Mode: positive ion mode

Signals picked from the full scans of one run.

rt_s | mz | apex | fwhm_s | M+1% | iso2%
976 | 553.543 | 8.3e1 | 8 | - | -
976 | 158.972 | 7.1e1 | 4 | - | -
976 | 645.623 | 6.8e1 | 6 | - | -
976 | 143.962 | 4.3e1 | 14 | - | -
977 | 642.611 | 8.1e1 | 5 | - | -
977 | 144.989 | 8.7e1 | 24 | - | -
977 | 510.503 | 8.3e1 | 6 | 50 | -
977 | 684.639 | 5.4e1 | 5 | - | -
978 | 672.648 | 9.2e1 | 10 | - | -
978 | 702.695 | 8.2e1 | 6 | - | -
978 | 430.918 | 6.5e1 | 6 | - | -
978 | 655.594 | 4.3e1 | 7 | - | -
978 | 513.534 | 3.5e1 | 5 | - | -
978 | 468.466 | 3.3e1 | 5 | - | -
978 | 614.578 | 9.3e1 | 4 | - | -
978 | 572.523 | 7.0e1 | 6 | - | -
978 | 719.718 | 4.2e1 | 5 | - | -
978 | 140.998 | 3.5e1 | 4 | - | -
978 | 103.957 | 2.2e1 | 3 | - | -
979 | 631.604 | 7.8e1 | 10 | - | -
979 | 706.706 | 6.8e1 | 5 | - | -
979 | 629.558 | 4.3e1 | 4 | - | -
979 | 514.534 | 3.9e1 | 3 | - | -
979 | 617.587 | 9.3e1 | 26 | - | -
979 | 577.560 | 8.8e1 | 5 | - | -
979 | 567.583 | 8.7e1 | 4 | - | -
979 | 575.523 | 6.3e1 | 3 | - | -
979 | 722.734 | 5.1e1 | 8 | - | -
979 | 756.711 | 2.9e1 | 4 | - | -
980 | 144.986 | 9.2e1 | 21 | - | -
980 | 619.593 | 9.2e1 | 4 | - | -
980 | 656.625 | 7.0e1 | 4 | - | -
980 | 673.635 | 6.3e1 | 5 | - | -
980 | 677.659 | 5.9e1 | 3 | - | -
980 | 456.465 | 2.2e1 | 5 | - | -
980 | 595.602 | 9.7e1 | 12 | - | -
980 | 609.617 | 9.7e1 | 9 | - | -
981 | 611.626 | 6.6e1 | 6 | - | -
981 | 643.598 | 6.0e1 | 6 | - | -
981 | 657.617 | 5.7e1 | 4 | - | -
981 | 732.728 | 5.0e1 | 4 | - | -
981 | 685.643 | 4.5e1 | 4 | - | -
981 | 565.551 | 9.3e1 | 10 | - | -
981 | 633.612 | 8.4e1 | 2 | - | -
981 | 670.652 | 7.3e1 | 5 | - | -
981 | 575.529 | 6.9e1 | 8 | - | -
981 | 669.631 | 5.2e1 | 5 | - | -
981 | 443.337 | 2.8e1 | 4 | - | -
982 | 567.567 | 9.7e1 | 18 | - | -
982 | 146.980 | 4.5e1 | 4 | - | -
982 | 705.684 | 4.4e1 | 5 | - | -
982 | 507.484 | 3.4e1 | 4 | - | -
982 | 479.454 | 1.9e1 | 4 | - | -
982 | 534.506 | 9.7e1 | 8 | 52 | -
982 | 647.625 | 8.4e1 | 4 | - | -
982 | 752.732 | 3.2e1 | 5 | - | -
982 | 421.331 | 3.0e1 | 6 | - | -
982 | 355.282 | 2.7e1 | 3 | - | -
982 | 766.739 | 2.6e1 | 5 | - | -
983 | 621.606 | 9.1e1 | 4 | - | -
983 | 551.546 | 7.2e1 | 5 | - | -
983 | 707.694 | 6.2e1 | 4 | - | -
983 | 724.654 | 3.6e1 | 4 | - | -
983 | 792.755 | 2.3e1 | 5 | - | -
983 | 520.495 | 6.6e1 | 5 | - | -
983 | 102.086 | 2.3e1 | 6 | - | -
984 | 674.656 | 9.3e1 | 5 | - | -
984 | 532.468 | 3.9e1 | 6 | - | -
984 | 519.482 | 3.4e1 | 6 | - | -
984 | 630.600 | 1.0e2 | 3 | - | -
984 | 652.662 | 9.4e1 | 5 | - | -
984 | 661.633 | 8.5e1 | 7 | - | -
984 | 748.739 | 3.2e1 | 3 | - | -
985 | 490.442 | 2.3e1 | 6 | - | -
985 | 522.500 | 8.6e1 | 5 | - | -
985 | 265.969 | 5.8e1 | 6 | - | -
986 | 158.971 | 7.7e1 | 11 | - | -
986 | 729.706 | 4.0e1 | 4 | - | -
986 | 498.895 | 3.4e1 | 5 | - | -
986 | 427.316 | 3.0e1 | 5 | - | -
986 | 672.651 | 1.1e2 | 22 | - | -
986 | 545.476 | 3.6e1 | 4 | - | -
987 | 581.586 | 9.9e1 | 16 | - | -
987 | 629.569 | 7.2e1 | 4 | - | -
987 | 674.669 | 9.9e1 | 4 | - | -
987 | 512.521 | 7.1e1 | 6 | - | -
987 | 611.185 | 5.7e1 | 3 | - | -
988 | 602.572 | 9.8e1 | 6 | - | -
988 | 581.577 | 8.9e1 | 5 | - | -
988 | 534.504 | 8.4e1 | 6 | - | -
988 | 560.529 | 8.3e1 | 7 | - | -
988 | 670.633 | 7.0e1 | 4 | - | -
988 | 498.507 | 6.2e1 | 5 | - | -
988 | 609.601 | 8.1e1 | 6 | - | -
988 | 430.920 | 7.7e1 | 6 | - | -
988 | 684.653 | 7.0e1 | 5 | - | -
988 | 508.493 | 7.0e1 | 4 | - | -
988 | 679.707 | 5.1e1 | 4 | - | -
988 | 663.468 | 2.8e1 | 7 | - | -
989 | 676.659 | 8.3e1 | 9 | - | -
989 | 740.700 | 3.5e1 | 4 | - | -
989 | 682.614 | 4.2e1 | 3 | - | -
990 | 610.622 | 1.0e2 | 4 | - | -
990 | 674.660 | 9.4e1 | 4 | - | -
990 | 610.196 | 9.1e1 | 6 | - | -
990 | 589.544 | 7.6e1 | 4 | - | -
990 | 610.185 | 9.8e1 | 6 | - | -
990 | 144.989 | 9.1e1 | 8 | - | -
990 | 158.968 | 8.5e1 | 10 | - | -
990 | 666.683 | 7.5e1 | 4 | - | -
990 | 509.489 | 3.8e1 | 5 | - | -
990 | 762.763 | 2.4e1 | 4 | - | -
991 | 540.558 | 1.0e2 | 10 | - | -
991 | 637.650 | 8.5e1 | 3 | - | -
991 | 680.708 | 8.2e1 | 5 | - | -
991 | 413.277 | 5.3e1 | 5 | - | -
991 | 541.550 | 4.7e1 | 4 | - | -
991 | 393.298 | 2.7e1 | 5 | - | -
991 | 700.640 | 9.8e1 | 4 | - | -
991 | 607.598 | 9.2e1 | 9 | - | -
991 | 619.604 | 8.4e1 | 9 | - | -
991 | 546.509 | 7.2e1 | 6 | - | -
991 | 629.587 | 6.6e1 | 5 | - | -
991 | 519.480 | 3.7e1 | 5 | - | -
991 | 468.451 | 2.4e1 | 4 | - | -
991 | 143.960 | 2.3e1 | 8 | - | -
991 | 774.782 | 2.2e1 | 3 | - | -
992 | 685.598 | 5.5e1 | 7 | - | -
992 | 651.662 | 9.0e1 | 4 | - | -
992 | 649.645 | 8.6e1 | 4 | - | -
992 | 670.624 | 6.5e1 | 3 | - | -
992 | 532.497 | 5.6e1 | 5 | - | -
992 | 521.496 | 3.5e1 | 5 | - | -
992 | 129.995 | 3.4e1 | 5 | - | -
993 | 591.560 | 9.1e1 | 10 | - | -
993 | 633.606 | 8.5e1 | 7 | - | -
993 | 509.479 | 3.7e1 | 5 | - | -
993 | 504.459 | 3.3e1 | 5 | - | -
993 | 644.611 | 1.0e2 | 6 | - | -
993 | 593.586 | 9.5e1 | 7 | - | -
993 | 652.654 | 9.2e1 | 8 | - | -
993 | 265.971 | 7.7e1 | 4 | - | -
993 | 129.991 | 3.9e1 | 22 | - | -
994 | 524.514 | 1.0e2 | 3 | 54 | -
994 | 661.631 | 8.2e1 | 4 | - | -
994 | 628.589 | 7.8e1 | 6 | - | -
994 | 697.636 | 5.4e1 | 4 | - | -
994 | 470.476 | 3.3e1 | 6 | - | -
994 | 621.611 | 1.1e2 | 3 | - | -
994 | 686.640 | 7.1e1 | 8 | - | -
994 | 587.529 | 5.3e1 | 6 | - | -
994 | 601.534 | 4.4e1 | 6 | - | -
995 | 560.516 | 7.5e1 | 5 | - | -
995 | 586.538 | 7.0e1 | 11 | - | -
995 | 673.633 | 6.0e1 | 5 | - | -
995 | 689.680 | 5.5e1 | 8 | - | -
995 | 149.940 | 1.9e1 | 5 | - | -
995 | 674.659 | 9.3e1 | 5 | - | -
995 | 498.507 | 5.1e1 | 10 | - | -
995 | 566.894 | 3.8e1 | 3 | - | -
995 | 746.748 | 3.7e1 | 7 | - | -
995 | 103.953 | 2.7e1 | 5 | - | -
995 | 464.422 | 2.4e1 | 6 | - | -
996 | 430.924 | 9.8e1 | 7 | - | -
996 | 522.490 | 7.0e1 | 4 | - | -
996 | 613.544 | 4.4e1 | 2 | - | -
996 | 144.986 | 8.4e1 | 13 | - | -
996 | 720.735 | 5.1e1 | 10 | - | -
996 | 518.480 | 4.8e1 | 4 | - | -
996 | 715.651 | 3.3e1 | 7 | - | -
997 | 637.634 | 9.3e1 | 5 | - | -
997 | 510.517 | 8.7e1 | 8 | - | -
997 | 702.677 | 7.7e1 | 3 | - | -
997 | 699.640 | 6.2e1 | 5 | - | -
997 | 549.528 | 6.1e1 | 3 | - | -
997 | 485.378 | 5.0e1 | 5 | - | -
997 | 480.447 | 4.0e1 | 5 | - | -
998 | 560.525 | 9.6e1 | 10 | - | -
998 | 581.580 | 9.2e1 | 5 | - | -
998 | 563.534 | 6.6e1 | 8 | - | -
998 | 671.631 | 6.4e1 | 6 | - | -
998 | 738.717 | 3.8e1 | 4 | - | -
998 | 469.937 | 3.4e1 | 3 | - | -
998 | 551.536 | 7.4e1 | 2 | - | -
998 | 692.716 | 6.9e1 | 4 | - | -
998 | 537.530 | 5.2e1 | 3 | - | -
998 | 712.674 | 3.7e1 | 7 | - | -
999 | 647.630 | 8.1e1 | 11 | - | -
999 | 561.510 | 6.1e1 | 5 | - | -
999 | 634.893 | 3.6e1 | 12 | - | -
1000 | 664.685 | 9.4e1 | 3 | - | -
1000 | 406.344 | 7.0e1 | 3 | - | -
1000 | 651.655 | 7.2e1 | 6 | - | -
1000 | 684.640 | 6.3e1 | 8 | - | -
1000 | 703.689 | 4.6e1 | 7 | - | -
1001 | 567.558 | 8.2e1 | 8 | - | -
1001 | 111.022 | 4.8e1 | 7 | - | -
1001 | 705.691 | 4.7e1 | 6 | - | -
1001 | 674.667 | 1.0e2 | 5 | - | -
1001 | 686.668 | 7.1e1 | 6 | - | -
